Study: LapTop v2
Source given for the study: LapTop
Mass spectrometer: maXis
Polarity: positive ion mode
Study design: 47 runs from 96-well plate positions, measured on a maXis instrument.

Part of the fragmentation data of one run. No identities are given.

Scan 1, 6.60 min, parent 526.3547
109.1015 (66), 119.0916 (51), 147.1160 (60), 165.1034 (62), 187.1547 (66), 191.1786 (65), 195.1046 (77), 209.1191 (64), 221.1414 (70), 251.1850 (69), 259.1644 (71), 266.1547 (53), 325.9064 (55), 377.2060 (78), 387.2456 (60), 399.7420 (52), 451.3175 (63), 523.3463 (100)

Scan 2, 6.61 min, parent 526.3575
125.0976 (67), 159.1220 (48), 163.1457 (39), 171.0973 (52), 189.0939 (79), 191.1064 (48), 193.1185 (41), 209.1309 (43), 227.1353 (48), 267.1678 (41), 317.2091 (53), 388.2543 (40), 467.3713 (42), 491.3590 (40), 523.3560 (100), 524.1953 (49), 524.3112 (41), 524.3619 (53)

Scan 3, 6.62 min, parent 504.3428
133.0837 (48), 139.1139 (40), 147.1170 (45), 175.0994 (44), 203.0506 (40), 205.1359 (42), 233.1183 (100), 262.8461 (42), 269.1901 (41), 281.1806 (47), 293.2129 (43), 293.3677 (45), 294.2116 (57), 335.2319 (68), 441.3374 (48), 448.2532 (44), 501.3582 (83), 502.3311 (55)

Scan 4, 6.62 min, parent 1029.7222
107.0861 (58), 144.9891 (61), 179.0661 (60), 184.0833 (60), 225.0699 (59), 227.1354 (79), 233.0730 (98), 385.1887 (59), 435.2757 (80), 435.3628 (64), 517.2841 (59), 531.3573 (59), 592.8002 (59), 682.4276 (87), 706.4361 (74), 733.4691 (100), 1024.6407 (80), 1027.5593 (79)

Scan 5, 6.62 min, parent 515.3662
171.1199 (17), 209.0938 (17), 217.2316 (16), 244.1188 (16), 273.1130 (17), 290.1476 (17), 307.1919 (17), 319.2247 (19), 373.2282 (16), 375.2974 (18), 397.2784 (27), 481.3771 (18), 495.3816 (25), 500.3467 (22), 512.3243 (18), 512.4109 (22), 512.8182 (18), 513.3481 (100)

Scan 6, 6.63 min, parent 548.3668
145.1017 (12), 145.9293 (12), 166.0618 (14), 171.0991 (14), 181.1221 (12), 223.1287 (14), 245.1404 (18), 251.1345 (17), 266.1773 (12), 316.1970 (12), 347.2498 (12), 403.2423 (14), 435.2630 (14), 496.3204 (12), 509.3039 (12), 545.3416 (91), 545.3926 (43), 546.3486 (100)

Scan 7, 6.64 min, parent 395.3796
105.0701 (100), 107.0848 (47), 115.0543 (47), 117.0708 (39), 119.0873 (58), 129.0702 (40), 130.0773 (32), 131.0849 (57), 133.1014 (47), 145.0993 (99), 147.1179 (53), 157.1010 (68), 159.1155 (75), 161.1325 (38), 171.1139 (51), 173.1319 (54), 185.1316 (54), 199.1467 (56)

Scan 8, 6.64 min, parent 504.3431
119.0850 (53), 153.1290 (43), 155.0932 (38), 187.1029 (38), 217.1935 (40), 233.1181 (79), 235.1284 (63), 236.1837 (38), 273.1792 (100), 293.2090 (46), 294.2164 (42), 309.0140 (40), 349.7296 (41), 352.2555 (43), 387.2430 (38), 501.3160 (89), 501.3899 (45), 502.3106 (42)

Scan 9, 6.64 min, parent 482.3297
95.0890 (79), 111.0820 (40), 131.0827 (54), 173.1314 (65), 185.1333 (61), 187.1441 (53), 188.1646 (52), 193.1571 (47), 197.0785 (57), 201.1601 (55), 281.1892 (42), 314.6818 (42), 317.2091 (56), 449.3309 (50), 463.3242 (43), 465.2853 (41), 465.3312 (61), 479.3258 (100)

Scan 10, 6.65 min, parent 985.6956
67.0645 (54), 123.0841 (55), 143.0927 (54), 174.0170 (53), 209.1247 (55), 249.0746 (54), 431.2688 (55), 443.3182 (54), 489.2946 (67), 501.3188 (76), 505.3065 (77), 507.3189 (66), 547.3661 (56), 606.3806 (60), 652.4161 (55), 654.4647 (57), 929.5851 (55), 983.5856 (100)

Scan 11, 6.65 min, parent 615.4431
45.9783 (58), 105.0712 (60), 123.1225 (58), 196.1090 (60), 203.1113 (64), 210.9960 (57), 261.1704 (58), 305.2154 (59), 313.2864 (64), 317.1686 (85), 331.1398 (57), 348.1842 (59), 360.3558 (56), 375.1746 (58), 386.2013 (61), 563.3595 (61), 613.3626 (96), 613.4064 (100)

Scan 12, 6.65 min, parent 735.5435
109.0666 (59), 153.0897 (42), 209.0933 (43), 210.0813 (42), 227.1273 (56), 251.1502 (44), 267.1235 (37), 275.2005 (42), 319.1494 (36), 323.1788 (43), 419.2434 (44), 437.2085 (52), 493.3079 (39), 543.3391 (38), 548.3519 (58), 717.4636 (57), 731.9445 (37), 733.4520 (100)

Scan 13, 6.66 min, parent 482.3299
121.1018 (56), 123.0829 (61), 144.0927 (74), 149.0933 (100), 151.1156 (97), 171.1213 (58), 187.1488 (77), 189.1587 (88), 195.0995 (58), 197.0857 (57), 215.1411 (57), 329.2439 (67), 347.2240 (60), 356.1344 (61), 421.2759 (65), 465.3270 (93), 479.3308 (98), 480.3186 (62)

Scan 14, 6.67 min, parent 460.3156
49.0443 (54), 121.1013 (45), 147.1158 (44), 169.0763 (44), 201.1245 (46), 207.1689 (43), 211.2272 (46), 233.0900 (47), 287.1409 (47), 307.2060 (51), 347.2281 (42), 373.1285 (43), 375.3020 (42), 403.2686 (48), 442.3617 (47), 457.2491 (67), 457.2832 (66), 458.3258 (100)

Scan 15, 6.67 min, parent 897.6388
87.0484 (52), 151.1147 (68), 152.0311 (55), 165.0921 (61), 184.0716 (86), 272.2692 (55), 365.1334 (80), 381.2271 (80), 510.2797 (52), 525.3676 (100), 543.3256 (63), 547.3378 (65), 690.3677 (53), 893.5353 (75), 893.5726 (53), 894.5557 (64), 895.5359 (68), 895.5812 (84)

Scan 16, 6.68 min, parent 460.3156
131.0851 (46), 133.1216 (46), 149.1006 (73), 160.9713 (49), 207.1003 (47), 213.1085 (79), 243.1196 (47), 285.2405 (58), 310.2881 (100), 395.2543 (55), 414.2849 (46), 414.9166 (61), 419.3069 (61), 425.3716 (46), 433.2786 (46), 455.5330 (46), 457.3274 (63), 457.3430 (75)

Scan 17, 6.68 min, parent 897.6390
165.0896 (82), 289.1799 (57), 351.2824 (57), 358.2002 (58), 369.2346 (85), 407.2356 (58), 525.3552 (77), 661.4537 (83), 681.4102 (65), 701.3104 (61), 807.8301 (64), 890.7955 (69), 893.5448 (72), 893.6144 (77), 894.5027 (66), 894.5472 (92), 894.6083 (67), 895.5688 (100)

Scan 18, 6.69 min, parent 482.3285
95.0542 (38), 121.0966 (38), 123.1167 (39), 165.1280 (41), 169.0479 (40), 173.0950 (40), 179.1089 (40), 201.1671 (44), 245.1517 (56), 279.1604 (41), 289.1713 (53), 297.2466 (43), 341.2876 (53), 425.2935 (46), 444.2880 (41), 479.3383 (54), 480.3015 (53), 480.3383 (100)

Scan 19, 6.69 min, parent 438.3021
102.0676 (63), 109.0667 (58), 109.1041 (73), 137.1334 (100), 143.0871 (59), 145.0985 (90), 147.1190 (60), 149.1062 (73), 159.1247 (72), 221.1475 (59), 241.2102 (58), 243.1785 (65), 257.2208 (75), 293.1772 (60), 315.2256 (59), 321.2635 (65), 435.2968 (96), 435.7741 (75)

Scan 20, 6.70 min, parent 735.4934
109.0986 (23), 147.1130 (22), 183.1232 (22), 184.0685 (30), 227.1277 (100), 275.1249 (23), 372.1920 (26), 423.2282 (27), 437.2189 (30), 503.3007 (23), 513.3497 (23), 528.2924 (22), 531.3378 (23), 547.3638 (47), 548.3441 (25), 731.4770 (23), 732.4647 (28), 733.4722 (87)

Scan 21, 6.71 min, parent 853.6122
101.0608 (60), 171.1036 (53), 183.0963 (55), 184.0771 (81), 190.0984 (55), 197.8955 (54), 265.1469 (60), 615.4080 (53), 677.4190 (65), 807.9943 (100), 833.1605 (53), 839.4832 (59), 849.5303 (65), 849.5495 (82), 850.5033 (79), 850.5408 (86), 850.5920 (93), 851.5255 (79)

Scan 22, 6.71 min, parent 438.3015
72.8788 (67), 102.0696 (68), 107.0985 (81), 130.9599 (58), 137.1340 (100), 147.1355 (58), 171.1149 (60), 173.1290 (59), 187.0107 (57), 187.1684 (57), 189.0503 (56), 209.1573 (73), 218.2060 (64), 222.1689 (69), 280.1848 (64), 373.2862 (64), 396.1087 (67), 435.2781 (72)

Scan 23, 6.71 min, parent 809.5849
147.1196 (21), 171.1004 (19), 176.1564 (17), 184.0728 (100), 185.0780 (25), 222.1126 (24), 229.1590 (18), 245.1288 (23), 262.1569 (17), 288.1967 (17), 335.2201 (21), 435.3354 (16), 567.3486 (16), 621.3741 (21), 667.7954 (17), 806.4373 (17), 806.5131 (27), 807.5278 (30)

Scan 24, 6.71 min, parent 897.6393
125.0676 (80), 133.8384 (56), 199.1480 (68), 227.1884 (83), 281.1675 (57), 453.2990 (65), 465.3215 (80), 467.3356 (68), 496.3492 (65), 520.3329 (68), 567.3402 (59), 567.3694 (60), 567.4030 (65), 893.6025 (62), 893.6249 (57), 894.5870 (74), 895.5451 (67), 895.5782 (100)

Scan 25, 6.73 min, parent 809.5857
125.0003 (23), 169.1074 (18), 184.0743 (100), 227.1274 (18), 227.1364 (25), 313.2727 (20), 325.1998 (24), 354.2929 (18), 368.3005 (18), 483.2605 (20), 511.2507 (18), 567.3698 (17), 613.3262 (21), 756.1371 (17), 805.4780 (19), 805.5286 (22), 806.5056 (19), 807.5185 (38)

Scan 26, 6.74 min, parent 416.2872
107.0882 (74), 111.1115 (67), 114.9444 (63), 147.1137 (100), 149.0982 (68), 150.1296 (69), 204.2143 (80), 227.1824 (74), 229.2071 (73), 233.1073 (72), 259.2094 (74), 261.1372 (64), 369.2667 (65), 371.3355 (85), 376.7019 (69), 377.2541 (65), 395.2068 (67), 413.2699 (96)

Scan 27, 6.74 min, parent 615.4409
111.0800 (62), 120.0920 (69), 167.1151 (61), 175.1049 (65), 184.9820 (66), 191.1148 (59), 197.1409 (62), 233.1498 (83), 267.1680 (59), 279.1571 (76), 317.1633 (70), 328.2479 (60), 351.2377 (63), 425.3446 (66), 540.4696 (69), 583.3755 (63), 613.4084 (100), 613.4270 (63)

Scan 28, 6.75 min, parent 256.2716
97.0625 (58), 98.8724 (37), 126.9628 (46), 132.0157 (54), 144.0091 (42), 156.0790 (66), 160.0818 (70), 168.9832 (52), 187.1874 (49), 200.2017 (100), 202.1167 (87), 229.0054 (48)

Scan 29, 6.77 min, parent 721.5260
211.0935 (42), 227.1284 (61), 333.1732 (57), 349.1945 (47), 361.2391 (46), 401.2247 (71), 465.3344 (70), 719.4632 (100)

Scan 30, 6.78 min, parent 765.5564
120.0920 (50), 125.0987 (58), 147.0872 (54), 193.1297 (71), 242.1190 (48), 250.1367 (53), 267.1214 (68), 369.7330 (48), 395.2344 (58), 419.2906 (49), 444.2124 (70), 453.2820 (49), 465.3391 (98), 521.3676 (53), 761.4870 (69), 761.5418 (61), 763.4639 (94), 763.4981 (100)

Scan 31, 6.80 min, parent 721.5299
131.0896 (30), 153.0873 (27), 161.0999 (42), 211.0972 (30), 228.1261 (46), 353.1483 (28), 393.2234 (39), 402.2295 (28), 423.2169 (28), 491.2786 (34), 531.3312 (33), 545.3345 (38), 562.3942 (33), 644.5774 (29), 717.4609 (36), 718.4597 (30), 719.3621 (41), 719.4520 (100)

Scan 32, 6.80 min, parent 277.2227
70.9831 (13), 92.8663 (13), 107.0764 (11), 121.0681 (12), 134.0579 (45), 135.0670 (9), 149.0205 (7), 150.0558 (62), 151.0627 (100), 152.0666 (13), 153.0676 (9), 156.0889 (9), 166.0878 (53), 172.1178 (9), 195.0856 (11), 213.0868 (8), 215.1791 (10), 247.1296 (9)

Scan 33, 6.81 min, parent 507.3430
97.0734 (47), 97.1008 (82), 107.0833 (50), 142.0968 (57), 143.0871 (50), 159.1126 (47), 167.0860 (46), 181.0863 (47), 202.9742 (48), 249.9668 (50), 255.1496 (50), 261.1981 (50), 291.2768 (50), 351.2562 (48), 437.2821 (56), 465.3393 (75), 503.3674 (66), 505.3376 (100)

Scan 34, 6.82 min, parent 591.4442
157.1003 (6), 317.1689 (4), 411.3618 (100), 412.3640 (37), 413.3650 (7), 429.3730 (5), 589.4223 (17)

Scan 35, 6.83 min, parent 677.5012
121.0997 (43), 133.0984 (33), 151.0657 (38), 209.0805 (41), 223.1075 (34), 227.1254 (51), 267.1257 (34), 278.1433 (43), 291.2124 (43), 349.2304 (47), 349.2693 (100), 353.2635 (99), 405.2180 (43), 471.2439 (38), 491.3562 (37), 656.1604 (37), 656.4406 (41), 675.4510 (96)

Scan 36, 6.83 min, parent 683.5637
119.0829 (7), 195.0995 (6), 217.1936 (8), 345.2223 (5), 350.2681 (6), 351.2802 (8), 353.2655 (100), 354.2640 (17), 355.2657 (7), 401.2651 (6), 438.2474 (5), 493.3247 (8), 509.2381 (7), 530.1907 (6), 665.4379 (6), 679.4581 (8), 680.4788 (8), 681.4489 (32)

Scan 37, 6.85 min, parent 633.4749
121.0660 (23), 141.0936 (27), 187.0705 (19), 255.1307 (19), 277.1407 (24), 299.2041 (21), 304.2610 (47), 333.1696 (25), 335.1715 (21), 349.2725 (25), 350.2806 (32), 353.2655 (96), 381.8139 (19), 561.9404 (21), 580.2791 (19), 586.4318 (26), 630.4100 (44), 631.4144 (100)

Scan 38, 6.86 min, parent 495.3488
105.0403 (37), 105.0688 (87), 119.0873 (34), 131.0874 (37), 172.0814 (33), 181.0918 (42), 183.1394 (32), 189.1597 (32), 191.1918 (42), 197.1270 (33), 208.1261 (34), 305.1567 (32), 428.1570 (32), 435.3218 (41), 479.3413 (32), 480.2997 (33), 493.3062 (100), 493.3453 (58)

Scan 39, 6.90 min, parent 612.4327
95.0852 (29), 125.0699 (32), 175.1354 (28), 199.1228 (32), 203.0546 (69), 229.0627 (33), 267.1562 (29), 272.2202 (32), 317.1652 (38), 323.2542 (45), 335.2201 (31), 377.2928 (29), 425.3476 (38), 515.3597 (29), 580.4643 (43), 597.4115 (35), 609.4030 (100), 610.4059 (48)

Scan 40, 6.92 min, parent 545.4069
56.9147 (8), 83.9138 (6), 98.9872 (6), 133.0725 (7), 147.0815 (7), 147.1138 (8), 196.1355 (6), 198.1355 (6), 233.1114 (9), 250.1431 (7), 252.1948 (6), 275.1646 (8), 313.2552 (7), 315.2187 (6), 320.1098 (6), 543.3318 (8), 543.3735 (9), 545.4004 (100)

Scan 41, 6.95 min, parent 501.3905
95.0830 (52), 122.9175 (46), 133.1101 (41), 135.1208 (47), 141.0723 (43), 156.0939 (44), 157.0918 (39), 159.1172 (100), 185.1146 (75), 187.1086 (42), 191.1104 (59), 213.1769 (45), 218.1296 (48), 245.1413 (50), 311.2495 (53), 319.2279 (55), 483.3377 (42), 499.3722 (82)

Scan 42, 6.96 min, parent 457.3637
107.0833 (41), 109.0688 (42), 116.9077 (41), 125.0654 (36), 147.0438 (44), 157.0943 (34), 183.1210 (36), 185.0172 (45), 187.1521 (36), 191.1395 (39), 191.1808 (41), 199.0245 (100), 237.2823 (51), 239.2345 (37), 276.2078 (33), 298.2485 (46), 326.2549 (34), 343.2374 (38)

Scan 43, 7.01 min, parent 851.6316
184.0742 (43), 253.0701 (45), 365.1319 (44), 431.3061 (37), 488.3490 (41), 492.2852 (37), 515.4405 (38), 523.2761 (36), 660.4512 (38), 680.4445 (55), 807.9819 (50), 808.0017 (64), 808.0200 (38), 847.5602 (100), 848.5432 (57), 849.5191 (57), 849.5673 (49), 849.6341 (42)

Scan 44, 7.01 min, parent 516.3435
109.0666 (36), 125.0952 (40), 149.1345 (40), 151.0890 (39), 159.1227 (37), 177.1322 (37), 177.1686 (35), 186.0979 (36), 191.1819 (100), 203.1450 (47), 248.2437 (40), 249.1437 (38), 337.2253 (35), 439.3512 (35), 449.2981 (35), 510.0190 (39), 513.3515 (52), 514.3596 (42)

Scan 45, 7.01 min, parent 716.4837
107.0841 (23), 171.1051 (34), 184.0715 (25), 227.1356 (29), 255.1210 (31), 325.2824 (24), 387.2039 (27), 393.2245 (32), 401.1508 (21), 402.2328 (22), 417.2234 (23), 451.2898 (23), 599.3547 (32), 645.4206 (23), 662.4480 (23), 713.4572 (100), 714.4593 (73), 714.7926 (22)

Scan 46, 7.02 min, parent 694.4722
133.1019 (25), 175.1179 (26), 191.1064 (28), 325.2690 (28), 347.2662 (23), 349.2737 (35), 351.2863 (24), 595.3838 (24), 629.7744 (23), 673.4326 (24), 679.4587 (27), 690.4442 (34), 690.4965 (27), 691.0574 (31), 691.3715 (88), 691.4764 (100), 692.3831 (76), 692.4341 (60)

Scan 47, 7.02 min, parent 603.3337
117.0582 (43), 195.1106 (42), 223.1004 (42), 225.1337 (41), 229.1106 (43), 244.2245 (43), 255.1782 (50), 281.2020 (46), 305.1713 (47), 333.2130 (44), 337.2253 (48), 427.3476 (56), 483.3536 (46), 543.3790 (60), 565.3557 (42), 601.3710 (100), 601.3893 (63), 601.4014 (95)

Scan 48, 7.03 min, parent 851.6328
125.0928 (40), 133.1193 (29), 147.1475 (35), 183.2039 (30), 184.0736 (45), 299.9337 (41), 319.2350 (32), 331.2088 (34), 505.3340 (33), 506.3657 (39), 609.3281 (37), 626.4604 (29), 659.4757 (29), 807.9948 (65), 847.5352 (45), 848.5779 (38), 849.5167 (100), 849.5624 (98)

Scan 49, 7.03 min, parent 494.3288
121.1009 (20), 165.1382 (24), 169.0497 (51), 171.1357 (22), 177.1263 (21), 215.1499 (21), 219.1440 (20), 239.2438 (20), 294.2064 (21), 327.2891 (29), 338.9367 (21), 381.2750 (27), 381.3398 (21), 434.3057 (20), 481.1544 (23), 491.3325 (100), 492.2224 (23), 492.3387 (88)

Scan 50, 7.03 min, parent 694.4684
64.9417 (11), 111.0800 (18), 227.1282 (16), 267.1239 (15), 351.2898 (12), 366.1392 (15), 383.1972 (15), 424.2239 (12), 469.2806 (11), 493.3503 (13), 579.3547 (17), 650.4170 (13), 690.4292 (17), 691.3637 (100), 691.4520 (41), 692.3701 (53), 692.4681 (24), 692.5228 (15)

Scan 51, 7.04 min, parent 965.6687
137.1252 (61), 159.1121 (56), 163.0798 (62), 179.0636 (53), 265.1419 (53), 341.2298 (55), 341.2607 (54), 423.3012 (69), 456.2208 (63), 493.3393 (57), 505.3390 (60), 561.4265 (99), 579.3691 (81), 637.4684 (66), 962.6247 (100), 963.5572 (69), 963.6261 (96), 963.6602 (94)

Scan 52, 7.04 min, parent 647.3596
127.0749 (26), 177.0126 (25), 194.1258 (26), 237.0760 (26), 276.1814 (25), 287.1443 (26), 333.1624 (25), 351.2973 (25), 388.2992 (25), 419.3272 (25), 483.3401 (25), 491.3236 (43), 527.3878 (100), 529.3441 (30), 530.9236 (25), 621.3987 (27), 644.4544 (42), 645.4394 (75)

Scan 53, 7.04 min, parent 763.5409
109.1020 (68), 121.0637 (80), 126.0034 (50), 168.0436 (49), 267.1192 (59), 273.1479 (51), 282.1890 (59), 295.1554 (64), 361.1596 (80), 393.2286 (55), 403.2807 (55), 435.3258 (54), 449.2056 (80), 465.2227 (60), 715.8727 (52), 759.4821 (53), 760.4986 (84), 761.5130 (100)

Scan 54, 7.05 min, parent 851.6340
135.0836 (34), 149.1007 (63), 170.1201 (34), 181.1252 (38), 184.0683 (45), 199.1087 (36), 199.1649 (35), 229.1470 (38), 259.1679 (36), 277.0580 (40), 309.1714 (43), 321.1281 (34), 420.0322 (35), 759.0054 (39), 808.0026 (100), 848.5356 (35), 849.5372 (89), 849.5596 (83)

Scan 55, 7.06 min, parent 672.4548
135.0790 (60), 260.1548 (50), 263.1399 (41), 281.2510 (52), 307.2626 (46), 317.1658 (68), 321.2422 (42), 368.2637 (67), 401.2603 (45), 419.2256 (39), 427.4126 (42), 467.3487 (45), 481.3268 (44), 587.3857 (41), 651.4218 (43), 655.4543 (54), 669.4330 (100), 670.4536 (79)

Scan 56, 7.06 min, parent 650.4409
141.1385 (21), 163.1180 (25), 190.1676 (27), 215.1821 (34), 231.1350 (22), 263.2738 (23), 279.1505 (33), 281.1385 (44), 409.2930 (22), 423.3134 (33), 481.4422 (21), 606.7242 (36), 634.4516 (31), 646.7253 (25), 647.3367 (100), 647.4440 (70), 648.3422 (62), 648.4271 (59)

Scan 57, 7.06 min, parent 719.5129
109.1000 (62), 139.1047 (38), 144.0975 (40), 150.9616 (44), 161.1429 (38), 337.1562 (41), 345.1982 (39), 403.2420 (42), 417.2203 (49), 420.2544 (45), 463.2434 (55), 522.4127 (42), 679.4703 (38), 715.4573 (73), 716.4717 (51), 716.9588 (46), 717.4161 (76), 717.4861 (100)

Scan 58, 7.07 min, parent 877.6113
104.9526 (34), 134.1100 (35), 182.1128 (42), 199.1536 (43), 270.0753 (35), 347.2495 (37), 361.1920 (57), 393.2130 (36), 395.2503 (34), 431.1949 (52), 533.3413 (46), 579.3453 (45), 595.3247 (91), 603.3916 (35), 857.5362 (39), 873.5779 (61), 875.5336 (70), 875.5743 (100)

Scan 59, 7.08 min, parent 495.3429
123.1138 (66), 135.0813 (67), 135.1206 (79), 157.0843 (70), 159.1172 (77), 189.1635 (99), 197.1130 (81), 209.0854 (73), 213.1362 (67), 216.2247 (66), 257.1899 (66), 319.2195 (71), 352.2559 (66), 397.2216 (74), 413.3101 (73), 439.2848 (77), 492.3284 (100), 493.3522 (93)

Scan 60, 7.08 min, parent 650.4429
165.0999 (28), 195.0976 (49), 217.0414 (29), 217.0765 (35), 255.1720 (35), 265.0983 (27), 283.2618 (45), 321.2029 (28), 328.0534 (27), 365.1436 (33), 415.2812 (27), 647.3369 (68), 647.3716 (45), 647.4122 (100), 647.4290 (81), 648.3484 (80), 648.4194 (59), 648.4528 (50)

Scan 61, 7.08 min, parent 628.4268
125.0961 (41), 131.0806 (41), 137.1336 (64), 241.1392 (43), 313.2692 (57), 321.2635 (41), 333.1630 (48), 421.3387 (43), 439.3095 (57), 441.3419 (54), 447.2814 (57), 459.3098 (50), 567.3564 (41), 571.3674 (44), 625.3940 (95), 625.4454 (94), 626.3845 (89), 626.4495 (100)

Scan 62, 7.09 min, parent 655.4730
121.0998 (34), 125.0958 (61), 162.1365 (29), 165.0947 (30), 201.1353 (30), 217.1283 (29), 240.1274 (28), 283.2546 (28), 396.3383 (29), 439.2681 (28), 454.3581 (34), 474.2868 (31), 493.3278 (53), 511.3416 (70), 512.3394 (28), 626.4356 (36), 652.4325 (53), 653.4456 (100)

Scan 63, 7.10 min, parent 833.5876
135.0767 (47), 235.1612 (56), 243.1196 (48), 293.0989 (48), 351.1907 (49), 353.1971 (57), 353.2867 (49), 362.9429 (48), 389.3227 (68), 460.3886 (48), 539.3589 (52), 551.3062 (98), 675.4277 (51), 817.5312 (67), 819.5495 (50), 829.5724 (74), 830.5214 (66), 831.5235 (100)

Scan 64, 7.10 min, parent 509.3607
119.0851 (43), 121.1031 (47), 142.0803 (45), 159.1153 (41), 163.0747 (42), 163.1179 (43), 175.1154 (40), 187.1494 (66), 197.0808 (100), 274.8446 (57), 311.1258 (45), 313.2749 (47), 315.1515 (40), 374.2435 (50), 390.3081 (40), 421.3046 (54), 463.3316 (45), 507.3623 (63)

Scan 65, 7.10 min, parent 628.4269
121.1016 (84), 125.1018 (59), 139.0814 (61), 157.1342 (63), 207.1427 (59), 291.1955 (91), 321.2515 (75), 331.1620 (68), 389.2402 (62), 411.3234 (61), 439.3551 (78), 455.0281 (66), 490.3492 (64), 611.4210 (63), 625.3212 (77), 625.4171 (100), 626.4315 (62), 626.4973 (59)

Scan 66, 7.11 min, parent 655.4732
131.0942 (42), 147.1173 (44), 157.1051 (41), 165.0871 (41), 175.1530 (100), 185.1335 (88), 195.1246 (49), 202.0263 (41), 202.0885 (49), 223.0974 (43), 241.1608 (66), 266.2133 (41), 313.2867 (41), 345.2014 (70), 511.3430 (47), 652.4332 (67), 652.4662 (73), 653.4455 (61)

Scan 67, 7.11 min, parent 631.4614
146.0736 (20), 217.1058 (21), 231.0975 (18), 239.2500 (19), 261.1147 (28), 285.2523 (20), 333.1650 (38), 334.1705 (24), 371.2718 (20), 442.3368 (23), 471.3378 (25), 505.3408 (19), 513.3441 (22), 627.7452 (19), 628.4126 (77), 628.9272 (27), 629.4076 (100), 629.4731 (19)

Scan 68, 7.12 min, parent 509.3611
107.0944 (30), 119.0848 (26), 123.1175 (30), 143.0800 (27), 165.1331 (28), 177.1237 (30), 191.1781 (55), 197.0790 (100), 243.1010 (31), 250.1242 (35), 250.8197 (30), 253.1038 (35), 313.2718 (96), 379.2343 (31), 437.2532 (27), 490.7457 (32), 507.3239 (46), 507.3682 (42)

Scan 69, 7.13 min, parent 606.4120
137.1368 (27), 163.0722 (24), 203.1063 (31), 253.1557 (38), 283.2607 (34), 333.2118 (24), 411.3584 (26), 462.2937 (31), 505.3708 (28), 506.3487 (26), 535.3464 (35), 543.3654 (30), 567.3612 (71), 587.4821 (27), 603.4279 (55), 604.3359 (40), 604.3928 (83), 604.4398 (100)

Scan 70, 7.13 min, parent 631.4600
125.0610 (43), 145.0228 (51), 209.0826 (45), 291.1548 (45), 305.1324 (40), 305.1617 (43), 333.1685 (73), 389.2537 (69), 414.8762 (44), 563.3575 (64), 565.3633 (40), 566.5223 (40), 587.3412 (53), 589.3483 (48), 590.3360 (62), 621.4174 (51), 628.4053 (46), 629.3962 (100)

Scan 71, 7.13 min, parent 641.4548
157.1068 (24), 165.0896 (31), 171.1003 (31), 184.0757 (24), 217.1674 (35), 220.2258 (24), 223.1274 (23), 313.2657 (32), 331.2239 (26), 373.2044 (28), 407.3524 (24), 433.3339 (23), 606.3994 (27), 623.4213 (26), 625.4408 (28), 637.4385 (25), 638.4670 (38), 639.4577 (100)

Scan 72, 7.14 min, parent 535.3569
95.0852 (34), 135.1183 (26), 143.0847 (25), 154.1694 (26), 173.1325 (32), 189.1286 (26), 228.1216 (28), 263.1269 (34), 267.0088 (32), 379.0329 (36), 393.2191 (27), 428.8773 (28), 475.3128 (100), 476.3123 (66), 498.2010 (28), 532.3683 (47), 533.3417 (52), 533.3792 (61)

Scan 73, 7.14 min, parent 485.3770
91.0547 (27), 105.0711 (28), 107.0864 (43), 109.1026 (24), 119.0857 (41), 121.1023 (41), 133.1003 (40), 137.1339 (25), 145.1008 (31), 147.1172 (38), 149.1297 (34), 157.1004 (27), 161.1330 (100), 189.1613 (44), 191.1800 (46), 215.1813 (28), 227.1765 (23), 483.3436 (22)

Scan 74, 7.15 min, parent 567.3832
107.0944 (22), 109.1186 (19), 111.0821 (19), 136.0932 (22), 145.1079 (22), 149.1298 (18), 192.1085 (29), 195.1163 (21), 223.0917 (19), 227.1225 (20), 239.1700 (19), 249.1470 (18), 253.1148 (19), 309.1262 (21), 313.2767 (19), 507.3529 (33), 508.3477 (31), 565.3607 (100)
